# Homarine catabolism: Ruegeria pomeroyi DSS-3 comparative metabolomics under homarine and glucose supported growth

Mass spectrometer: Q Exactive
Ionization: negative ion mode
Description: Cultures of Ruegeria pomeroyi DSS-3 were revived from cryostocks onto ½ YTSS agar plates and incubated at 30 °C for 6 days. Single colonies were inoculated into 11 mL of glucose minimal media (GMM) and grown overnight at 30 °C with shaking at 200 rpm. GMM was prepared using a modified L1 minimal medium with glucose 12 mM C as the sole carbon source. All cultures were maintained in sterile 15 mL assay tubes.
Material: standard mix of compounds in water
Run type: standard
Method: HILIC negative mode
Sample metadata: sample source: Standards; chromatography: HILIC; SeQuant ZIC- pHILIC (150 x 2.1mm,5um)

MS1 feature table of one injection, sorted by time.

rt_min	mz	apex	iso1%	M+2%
7.16	96.9589	2.2e5	-	-
7.16	134.0713	2.1e5	-	-
7.16	164.0821	2.1e5	-	-
7.16	108.0190	2.1e5	-	-
7.16	165.0773	2.1e5	-	-
7.16	97.0395	2.0e5	-	-
7.16	173.0460	1.9e5	-	-
7.16	111.0552	1.7e5	-	-
7.16	125.0345	1.7e5	-	-
7.16	89.0132	1.6e5	-	-
7.16	137.0346	1.6e5	-	-
7.16	152.0456	1.5e5	-	-
7.16	188.0927	1.5e5	-	-
7.16	156.0558	1.5e5	-	-
7.16	67.0289	1.0e5	-	-
7.16	119.0603	1.0e5	-	-
7.16	94.0286	1.0e5	-	-
7.16	168.0493	1.0e5	-	-
7.16	123.0188	8.7e4	-	-
7.16	98.0348	8.0e4	-	-
7.16	370.8687	7.1e4	-	-
7.16	226.8621	5.2e4	-	-
7.16	99.0552	5.1e4	-	-
7.16	61.0258	4.7e4	-	-
7.17	65.0132	3.3e5	-	-
7.17	68.0130	3.1e5	-	-
7.17	65.9973	2.6e5	-	-
7.17	66.0085	1.7e5	-	-
7.17	93.0333	1.3e5	-	-
7.17	96.0078	7.8e4	-	-
7.17	69.0082	7.1e4	-	-
7.17	113.0345	6.7e4	-	-
7.19	310.9020	2.8e5	-	-
7.20	96.9836	1.9e5	-	-
7.20	114.9329	5.6e4	-	-
7.20	283.6373	4.1e4	-	-
7.22	157.0112	4.2e4	-	-
7.22	148.1121	3.8e4	-	-
7.25	67.0289	6.0e4	-	-
7.26	366.0349	4.3e4	-	-
7.28	80.9639	4.5e5	-	-
7.28	194.9393	1.6e5	-	-
7.28	61.0042	4.3e4	-	-
7.29	173.0459	4.5e4	-	-
7.31	110.0348	4.0e5	-	-
7.31	174.9539	2.5e5	-	-
7.32	129.0182	5.4e4	-	-
7.34	234.9212	7.0e4	-	-
7.36	233.9239	9.4e4	-	-
7.36	174.9611	7.7e4	-	-
7.36	258.9211	3.8e4	-	-
7.37	107.0355	4.4e5	-	-
7.39	164.0344	5.7e4	-	-
7.39	210.9312	5.5e4	-	-
7.39	136.9357	4.4e4	-	-
7.39	61.0264	4.2e4	-	-
7.40	292.8915	1.9e5	-	-
7.40	293.8910	4.8e4	-	-
7.42	89.0133	5.2e4	-	-
7.42	117.0910	4.2e4	-	-
7.42	69.0081	4.2e4	-	-
7.42	133.0396	3.7e4	-	-
7.43	311.9016	6.1e4	-	-
7.45	156.9432	9.9e4	-	-
7.45	286.9119	7.8e4	-	-
7.46	238.1277	4.9e4	-	-
7.46	123.9141	3.8e4	-	-
7.51	312.8992	4.8e4	-	-
7.54	187.0970	3.9e4	-	-
7.55	389.9657	1.3e5	-	-
7.55	214.0812	1.1e5	-	-
7.55	162.0776	4.4e4	-	-
7.58	61.0164	2.4e5	-	-
7.58	102.0548	1.7e5	-	-
7.58	61.0085	5.3e4	-	-
7.60	115.0389	6.4e4	-	-
7.61	484.9217	6.2e4	-	-
7.63	79.9560	2.8e5	-	-
7.63	406.9444	2.7e5	22	24
7.63	157.0111	5.3e4	-	-
7.63	139.0212	4.3e4	-	-
7.64	68.0130	2.9e5	-	-
7.64	65.9973	2.0e5	-	-
7.64	108.0191	9.4e4	-	-
7.64	72.0079	6.5e4	-	-
7.64	116.0342	5.4e4	-	-
7.66	148.0507	2.0e5	-	-
7.66	156.0005	1.8e5	-	-
7.66	114.0184	1.3e5	-	-
7.66	69.0082	1.0e5	-	-
7.66	299.0354	6.7e4	-	-
7.67	294.0324	1.2e5	-	-
7.69	328.9671	3.2e5	-	-
7.70	136.9903	1.4e5	-	-
7.70	277.0533	1.0e5	-	-
7.70	178.0147	6.2e4	-	-
7.70	281.2484	5.2e4	-	-
7.72	311.9883	2.1e5	-	-
7.72	432.1445	6.7e4	-	-
7.72	349.1108	5.0e4	-	-
